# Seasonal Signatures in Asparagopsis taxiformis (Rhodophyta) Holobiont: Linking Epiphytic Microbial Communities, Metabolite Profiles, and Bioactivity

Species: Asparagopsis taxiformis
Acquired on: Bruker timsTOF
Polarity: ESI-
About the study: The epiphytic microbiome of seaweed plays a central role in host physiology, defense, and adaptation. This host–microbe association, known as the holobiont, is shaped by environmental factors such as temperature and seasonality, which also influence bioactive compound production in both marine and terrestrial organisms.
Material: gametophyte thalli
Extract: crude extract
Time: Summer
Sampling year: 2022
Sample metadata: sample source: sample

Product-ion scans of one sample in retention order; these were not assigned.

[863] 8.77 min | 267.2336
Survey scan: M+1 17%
267.2341, 100

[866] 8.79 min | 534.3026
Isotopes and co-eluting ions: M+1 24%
491.2183, 8
475.3913, 9
474.3876, 25
473.3840, 18
313.2942, 14
312.2914, 100
165.0168, 11
126.9055, 16

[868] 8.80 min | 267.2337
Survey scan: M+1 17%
267.2341, 100

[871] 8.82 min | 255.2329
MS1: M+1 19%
255.2340, 100

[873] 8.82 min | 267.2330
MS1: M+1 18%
267.2334, 100
147.3168, 25

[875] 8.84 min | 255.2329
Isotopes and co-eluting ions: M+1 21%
255.2326, 100

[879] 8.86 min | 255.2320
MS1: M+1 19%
255.2312, 100

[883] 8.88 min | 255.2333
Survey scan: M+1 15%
255.2328, 100

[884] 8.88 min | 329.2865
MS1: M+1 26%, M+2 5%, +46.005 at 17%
329.2879, 100
314.2556, 5
313.2581, 9
311.2781, 9
221.1547, 3
103.0214, 3

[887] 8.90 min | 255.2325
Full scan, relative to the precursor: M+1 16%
255.2324, 100

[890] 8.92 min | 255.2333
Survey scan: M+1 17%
255.2343, 100

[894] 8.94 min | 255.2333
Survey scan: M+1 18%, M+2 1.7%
255.2333, 100

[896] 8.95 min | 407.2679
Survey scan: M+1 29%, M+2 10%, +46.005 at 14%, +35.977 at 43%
407.2661, 40
391.2378, 11
390.2561, 22
389.2552, 100
311.3033, 8
152.9683, 9

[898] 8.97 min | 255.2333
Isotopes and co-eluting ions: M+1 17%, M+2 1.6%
255.2332, 100
188.9333, 1

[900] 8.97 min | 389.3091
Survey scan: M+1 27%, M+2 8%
329.2852, 100

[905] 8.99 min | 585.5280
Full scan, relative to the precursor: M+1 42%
256.2370, 16
255.2330, 100

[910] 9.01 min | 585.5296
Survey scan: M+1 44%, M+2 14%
357.8537, 2
257.2410, 3
256.2346, 15
255.2333, 100
177.8925, 2

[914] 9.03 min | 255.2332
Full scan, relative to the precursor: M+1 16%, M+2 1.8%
255.2334, 100
255.2025, 2

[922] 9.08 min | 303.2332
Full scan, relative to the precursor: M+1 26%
303.2337, 100

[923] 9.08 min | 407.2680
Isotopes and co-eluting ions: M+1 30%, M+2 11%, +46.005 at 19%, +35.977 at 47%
407.2666, 72
391.2629, 10
390.2560, 72
389.2547, 100

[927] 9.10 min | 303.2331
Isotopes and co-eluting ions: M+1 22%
303.2322, 100
289.1646, 7

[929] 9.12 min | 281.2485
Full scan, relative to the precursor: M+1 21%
281.2490, 100

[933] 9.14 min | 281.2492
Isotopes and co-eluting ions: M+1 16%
281.2486, 100
170.8659, 5

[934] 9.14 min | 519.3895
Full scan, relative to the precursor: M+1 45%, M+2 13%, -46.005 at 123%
473.3889, 100

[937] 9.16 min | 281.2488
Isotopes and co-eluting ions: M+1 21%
281.2507, 100

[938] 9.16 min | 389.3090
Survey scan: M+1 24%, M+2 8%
329.2927, 100

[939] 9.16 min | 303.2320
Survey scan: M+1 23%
303.2327, 100
219.0863, 9

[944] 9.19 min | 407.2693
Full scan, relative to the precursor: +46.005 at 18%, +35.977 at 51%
407.2656, 37
391.2518, 5
390.2585, 14
389.2546, 100

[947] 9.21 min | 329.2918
329.2888, 100
314.2614, 3
313.2598, 7
311.2779, 13
282.2518, 6
231.9073, 2

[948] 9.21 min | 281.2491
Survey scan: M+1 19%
281.2494, 100
163.0600, 2

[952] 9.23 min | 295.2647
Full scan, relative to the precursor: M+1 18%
295.2621, 100

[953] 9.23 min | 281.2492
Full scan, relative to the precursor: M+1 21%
281.2490, 100
238.2145, 3

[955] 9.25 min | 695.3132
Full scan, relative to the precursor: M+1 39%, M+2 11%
695.3138, 100
139.0772, 22
126.9057, 29

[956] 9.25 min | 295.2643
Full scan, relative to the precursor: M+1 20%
295.2652, 100
222.1584, 23

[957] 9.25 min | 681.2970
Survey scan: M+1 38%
681.2938, 50
353.3029, 28
126.9042, 100

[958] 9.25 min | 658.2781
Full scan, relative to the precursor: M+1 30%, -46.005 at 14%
284.2576, 59
126.9060, 100

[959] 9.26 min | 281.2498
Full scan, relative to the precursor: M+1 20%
281.2488, 100
238.2152, 5

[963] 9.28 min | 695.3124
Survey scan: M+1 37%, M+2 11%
695.3110, 100

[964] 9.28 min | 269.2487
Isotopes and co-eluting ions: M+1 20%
269.2480, 100

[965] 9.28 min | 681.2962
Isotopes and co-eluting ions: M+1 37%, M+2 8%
681.2956, 31
126.9063, 100

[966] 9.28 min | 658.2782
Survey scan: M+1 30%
126.9054, 100

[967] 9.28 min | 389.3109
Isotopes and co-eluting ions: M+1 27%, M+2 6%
329.2856, 100

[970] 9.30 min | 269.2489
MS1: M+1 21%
269.2496, 100

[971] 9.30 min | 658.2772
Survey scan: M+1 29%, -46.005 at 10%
284.2519, 33
126.9059, 100

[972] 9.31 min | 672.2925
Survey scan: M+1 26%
429.2422, 23
284.2621, 100

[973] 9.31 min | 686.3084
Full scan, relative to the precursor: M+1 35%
126.9054, 100

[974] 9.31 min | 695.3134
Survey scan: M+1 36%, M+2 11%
695.3115, 100
126.9059, 46

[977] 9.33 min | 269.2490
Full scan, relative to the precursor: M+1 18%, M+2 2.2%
269.2499, 100
269.1074, 5

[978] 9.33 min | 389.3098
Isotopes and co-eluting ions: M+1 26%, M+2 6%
329.2904, 100

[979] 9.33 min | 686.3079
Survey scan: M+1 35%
641.5756, 100
312.2892, 24
126.9055, 31

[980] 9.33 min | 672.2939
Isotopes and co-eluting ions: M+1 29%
428.2410, 27
285.2478, 22
284.2594, 100
126.9029, 21

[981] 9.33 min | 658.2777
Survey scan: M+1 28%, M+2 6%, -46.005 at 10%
296.2267, 73
270.2440, 100
126.9057, 69
126.0453, 31

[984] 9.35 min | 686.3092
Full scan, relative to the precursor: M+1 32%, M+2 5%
641.5755, 66
312.2951, 79
126.9051, 100

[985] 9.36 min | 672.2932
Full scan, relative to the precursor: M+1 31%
611.3325, 37
488.2583, 45
468.2487, 45
398.2457, 32
285.2607, 39
284.2596, 100
280.2605, 44

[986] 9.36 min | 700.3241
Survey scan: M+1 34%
641.5734, 44
496.2836, 17
476.2782, 21
312.2910, 100
265.9896, 10
126.9047, 17

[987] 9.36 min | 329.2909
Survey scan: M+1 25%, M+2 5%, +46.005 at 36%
329.2887, 100
314.2550, 2
313.2576, 11
312.2789, 2
311.2763, 10
269.2482, 9

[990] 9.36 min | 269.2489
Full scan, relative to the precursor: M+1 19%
269.2502, 100

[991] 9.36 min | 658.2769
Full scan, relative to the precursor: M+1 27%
489.2577, 41
296.2234, 100
126.9046, 87

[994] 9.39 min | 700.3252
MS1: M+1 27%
642.5812, 30
641.5707, 40
516.2878, 20
496.2828, 14
367.3560, 12
312.2907, 100

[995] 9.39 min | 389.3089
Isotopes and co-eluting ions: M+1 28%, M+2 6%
329.2892, 100

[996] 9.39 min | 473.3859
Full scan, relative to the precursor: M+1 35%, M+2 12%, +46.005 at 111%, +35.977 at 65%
473.3835, 100
219.0880, 15

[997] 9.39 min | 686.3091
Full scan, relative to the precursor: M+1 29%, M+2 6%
641.5778, 67
312.2913, 100
126.9061, 51

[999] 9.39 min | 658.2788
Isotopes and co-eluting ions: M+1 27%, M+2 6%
312.2908, 100
296.2213, 46
126.9047, 89

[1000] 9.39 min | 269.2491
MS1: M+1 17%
269.2489, 100

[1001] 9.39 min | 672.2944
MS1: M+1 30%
428.2385, 51
285.2636, 53
284.2629, 100
282.2809, 48

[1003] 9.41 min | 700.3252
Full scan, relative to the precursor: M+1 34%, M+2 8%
642.5763, 11
641.5708, 48
541.2725, 11
516.2823, 16
496.2833, 22
476.2772, 22
313.2952, 18
312.2918, 100
126.9068, 19
126.9011, 12

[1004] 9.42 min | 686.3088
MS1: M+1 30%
312.2890, 100
126.9046, 74

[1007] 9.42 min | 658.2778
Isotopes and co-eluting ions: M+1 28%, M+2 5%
611.3268, 86
313.2960, 70
312.2818, 77
284.2561, 100
126.9076, 66

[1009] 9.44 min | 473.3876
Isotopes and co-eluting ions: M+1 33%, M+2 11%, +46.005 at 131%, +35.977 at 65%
473.3820, 100
387.2762, 22
219.0887, 14

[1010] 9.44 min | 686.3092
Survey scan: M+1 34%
516.2839, 100
312.2884, 88

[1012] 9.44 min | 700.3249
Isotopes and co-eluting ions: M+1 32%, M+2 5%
658.3120, 11
642.5724, 22
641.5653, 43
555.6616, 13
516.2915, 13
496.2841, 28
476.2765, 31
456.2649, 15
397.1268, 10
313.2988, 24
312.2928, 100

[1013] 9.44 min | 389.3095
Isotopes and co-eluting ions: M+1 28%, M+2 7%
330.2920, 78
329.2876, 100

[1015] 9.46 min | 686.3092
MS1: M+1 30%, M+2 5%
641.5752, 36
312.2932, 100
126.9045, 32

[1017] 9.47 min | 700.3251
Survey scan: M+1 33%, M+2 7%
641.5746, 36
560.2788, 7
516.2915, 10
496.2802, 16
477.2785, 8
476.2767, 20
457.2695, 8
456.2668, 13
313.2942, 24
312.2911, 100
312.2397, 8
264.9862, 7
126.9048, 20

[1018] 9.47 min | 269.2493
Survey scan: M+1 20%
269.2478, 100

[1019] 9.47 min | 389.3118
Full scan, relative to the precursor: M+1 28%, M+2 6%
329.2857, 100

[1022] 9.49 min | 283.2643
283.2643, 100

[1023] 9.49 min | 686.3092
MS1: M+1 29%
641.5798, 24
496.2845, 20
312.2905, 100
103.0025, 19

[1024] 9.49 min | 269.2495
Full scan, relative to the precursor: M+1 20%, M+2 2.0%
269.2475, 100
196.0238, 7

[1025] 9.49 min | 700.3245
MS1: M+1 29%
642.5690, 15
641.5701, 38
516.2855, 14
497.2730, 7
496.2780, 12
477.2754, 11
476.2766, 35
456.2661, 13
369.3691, 7
313.2928, 13
312.2927, 100
305.0030, 11
284.9974, 9
126.9058, 11

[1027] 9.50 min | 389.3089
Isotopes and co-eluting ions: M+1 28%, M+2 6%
329.2959, 100

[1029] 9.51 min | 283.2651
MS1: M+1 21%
283.2622, 100

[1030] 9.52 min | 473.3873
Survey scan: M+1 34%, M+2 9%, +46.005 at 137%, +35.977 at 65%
473.3869, 100
473.3658, 16
473.2733, 15

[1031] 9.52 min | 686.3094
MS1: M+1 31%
642.5609, 69
312.2904, 100

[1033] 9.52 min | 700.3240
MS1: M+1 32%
642.5791, 15
641.5745, 58
517.2915, 7
516.2858, 27
496.2819, 18
477.2773, 8
476.2834, 10
476.2686, 9
457.2751, 10
313.2960, 22
312.2920, 100
293.1748, 9
126.9051, 16

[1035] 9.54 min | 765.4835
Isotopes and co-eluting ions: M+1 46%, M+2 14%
765.4838, 100
126.9036, 5

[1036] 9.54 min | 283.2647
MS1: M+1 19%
283.2627, 100
264.5633, 10

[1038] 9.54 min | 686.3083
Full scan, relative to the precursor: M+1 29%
684.5663, 16
641.5729, 33
313.3013, 26
312.2908, 100

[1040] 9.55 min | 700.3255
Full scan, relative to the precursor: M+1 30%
641.5759, 36
516.2880, 11
496.2804, 27
476.2668, 13
456.2711, 12
313.2928, 19
312.2919, 100

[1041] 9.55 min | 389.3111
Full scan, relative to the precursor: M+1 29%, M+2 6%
330.2916, 85
329.2856, 100

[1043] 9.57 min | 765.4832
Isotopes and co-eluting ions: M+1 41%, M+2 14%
765.4840, 100
537.2672, 1
